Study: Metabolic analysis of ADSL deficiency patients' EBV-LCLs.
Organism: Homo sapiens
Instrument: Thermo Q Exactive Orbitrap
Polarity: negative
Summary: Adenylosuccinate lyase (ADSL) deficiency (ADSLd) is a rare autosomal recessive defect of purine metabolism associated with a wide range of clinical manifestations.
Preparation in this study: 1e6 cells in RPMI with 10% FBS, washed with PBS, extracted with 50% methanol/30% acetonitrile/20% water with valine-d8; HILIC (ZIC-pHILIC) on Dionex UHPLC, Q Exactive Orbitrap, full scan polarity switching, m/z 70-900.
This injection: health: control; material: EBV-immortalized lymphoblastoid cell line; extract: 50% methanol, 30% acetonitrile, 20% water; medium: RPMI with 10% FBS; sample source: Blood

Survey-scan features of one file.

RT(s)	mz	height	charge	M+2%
831	147.030	3.3e5	-	-
831	251.962	2.7e5	-	-
831	96.966	1.0e5	-	-
831	154.999	8.1e4	-	-
832	73.030	4.2e5	-	-
832	191.046	1.7e5	-	-
832	99.056	1.1e5	-	-
832	139.023	7.4e4	-	-
832	88.049	7.1e4	-	-
833	105.936	4.4e5	-	-
833	78.919	2.5e5	-	-
833	96.967	8.7e4	-	-
833	166.023	6.7e4	-	-
834	230.530	9.2e4	-	-
836	238.109	8.7e4	-	-
836	422.088	7.9e4	-	-
836	96.979	7.7e4	-	-
836	294.868	6.0e4	-	-
837	121.030	9.2e5	-	-
837	248.024	1.3e5	-	-
837	219.185	9.7e4	-	-
838	73.030	4.5e5	-	-
838	199.098	6.2e4	-	-
840	80.917	2.8e5	-	-
840	125.900	1.6e5	-	-
842	133.014	5.8e5	1	-
842	87.009	3.1e5	-	-
843	196.895	5.3e5	-	-
843	115.040	4.3e5	-	-
845	128.035	4.8e5	-	-
845	178.844	7.4e4	-	-
845	184.062	7.2e4	-	-
846	165.019	5.8e5	-	-
846	96.977	2.0e5	-	-
846	125.900	1.9e5	-	-
846	252.884	1.3e5	-	-
846	215.056	8.6e4	-	-
846	264.161	6.1e4	-	-
847	579.028	2.8e5	1	-
847	76.970	1.9e5	-	-
847	118.918	1.6e5	-	-
847	254.882	1.4e5	-	-
847	140.072	1.1e5	-	-
849	78.919	3.0e5	-	-
849	175.061	1.9e5	-	-
849	126.905	1.7e5	-	-
849	191.056	8.5e4	-	-
849	187.061	7.3e4	-	-
849	402.834	6.7e4	-	-
850	143.108	9.0e5	-	-
851	134.047	6.8e5	-	-
851	96.978	2.1e5	-	-
854	78.919	3.2e5	-	-
854	142.917	2.3e5	-	-
854	96.973	7.4e4	-	-
855	144.975	6.8e5	-	-
855	87.009	3.0e5	-	-
856	158.944	3.8e5	-	-
856	140.919	2.4e5	-	-
856	96.960	2.0e5	-	-
857	272.884	5.7e5	-	-
857	114.056	5.3e5	-	-
857	260.893	2.3e5	-	-
857	134.895	2.0e5	-	-
857	196.895	1.3e5	-	-
857	313.932	7.9e4	-	-
857	136.892	6.0e4	-	-
857	229.072	6.0e4	-	-
859	481.978	3.1e5	1	-
859	251.470	7.2e4	-	-
860	142.051	3.0e5	-	-
860	238.128	1.6e5	-	-
860	338.989	1.4e5	-	-
860	125.900	1.3e5	-	-
861	115.040	4.1e5	-	-
861	80.012	3.5e5	-	-
861	76.970	1.9e5	-	-
861	96.978	1.9e5	-	-
861	235.954	1.7e5	-	-
863	78.919	3.1e5	-	-
863	96.960	1.8e5	-	-
864	300.885	1.4e5	-	-
864	99.009	7.9e4	-	-
864	240.144	6.2e4	-	-
866	131.083	1.1e5	-	-
866	201.077	6.7e4	-	-
868	144.976	6.5e5	-	-
868	78.959	6.0e5	-	-
868	219.187	9.4e4	-	-
869	129.092	5.1e5	-	-
869	73.030	3.9e5	-	-
869	74.991	1.0e5	-	-
870	125.900	1.2e5	-	-
874	80.917	3.6e5	-	-
875	78.959	5.3e5	-	-
875	95.980	3.0e5	-	-
875	125.900	1.3e5	-	-
877	102.056	8.1e5	-	-
877	142.051	3.0e5	-	-
877	96.978	2.0e5	-	-
878	96.960	1.4e5	-	-
881	144.976	6.1e5	-	-
881	115.040	4.4e5	1	-
881	142.051	2.6e5	-	-
881	155.071	9.8e4	-	-
882	85.030	2.9e5	-	-
882	366.857	6.5e4	-	-
884	273.883	1.2e5	-	-
886	136.892	4.4e5	-	-
886	114.934	2.2e5	-	-
887	129.092	5.6e5	-	-
887	219.167	8.3e4	-	-
890	78.919	3.1e5	-	-
890	96.977	2.3e5	-	-
890	302.052	1.3e5	-	-
891	320.063	6.5e5	1	-
891	76.970	2.0e5	-	-
891	192.920	1.4e5	-	-
891	219.186	8.9e4	-	-
891	223.029	7.4e4	-	-
892	98.025	4.0e5	-	-
892	94.993	3.1e5	-	-
892	142.051	2.5e5	-	-
896	102.056	7.1e5	-	-
896	95.980	3.3e5	-	-
896	80.965	2.8e5	-	-
896	143.071	2.2e5	-	-
897	94.993	3.0e5	-	-
899	128.035	4.0e5	-	-
899	96.978	1.6e5	-	-
901	521.984	2.0e5	-	-
901	258.892	1.2e5	-	-
901	125.900	1.1e5	-	-
902	80.917	2.9e5	-	-
902	219.187	9.4e4	-	-
904	129.092	5.1e5	-	-
905	114.056	4.4e5	1	-
906	128.035	3.9e5	-	-
907	78.919	2.8e5	-	-
909	102.056	6.8e5	-	-
909	96.978	1.9e5	-	-
911	73.030	4.0e5	-	-
913	219.165	1.0e5	-	-
914	76.970	2.0e5	-	-
916	115.040	4.1e5	-	-
918	134.047	4.4e5	-	-
918	114.056	4.0e5	-	-
918	94.993	3.6e5	-	-
919	102.056	7.0e5	-	-
919	129.092	5.3e5	-	-
919	85.030	3.0e5	-	-
919	125.900	1.2e5	-	-
920	87.009	3.0e5	-	-
921	95.980	3.4e5	-	-
921	96.978	2.1e5	-	-
923	146.966	3.0e5	-	-
923	145.098	2.0e5	-	-
925	78.919	3.0e5	-	-
925	125.900	1.4e5	-	-
929	134.047	4.6e5	-	-
933	134.895	8.0e5	-	-
933	144.976	7.1e5	-	-
933	105.936	5.4e5	-	-
933	114.934	4.3e5	-	-
933	192.911	3.9e5	-	-
933	78.959	3.6e5	-	-
933	118.927	2.5e5	-	-
934	94.993	4.0e5	-	-
938	94.993	4.1e5	-	-
939	164.035	1.6e5	-	-
939	219.167	8.5e4	-	-
941	117.929	6.8e5	-	-
941	134.895	4.7e5	-	-
941	123.947	4.6e5	-	-
941	114.934	3.6e5	-	-
941	118.927	2.0e5	-	-
941	196.910	8.9e4	-	-
942	96.977	2.3e5	-	-
943	102.056	7.1e5	-	-
943	76.970	2.1e5	-	-
946	154.947	1.7e5	-	-
946	173.957	1.4e5	-	-
946	174.955	9.1e4	-	-
947	115.040	4.0e5	-	-
947	98.025	3.9e5	-	-
947	239.140	3.8e5	-	-
947	131.083	3.1e5	-	-
948	117.929	8.6e5	-	-
948	272.884	6.3e5	-	-
948	123.947	6.3e5	-	-
948	134.895	5.3e5	-	-
948	192.911	4.2e5	-	-
948	114.934	4.1e5	-	-
948	196.903	3.5e5	-	-
948	99.926	2.2e5	-	-
948	118.927	1.9e5	-	-
948	180.989	1.3e5	-	-
948	273.883	1.2e5	-	-
948	235.079	6.3e4	-	-
948	174.102	6.1e4	-	-
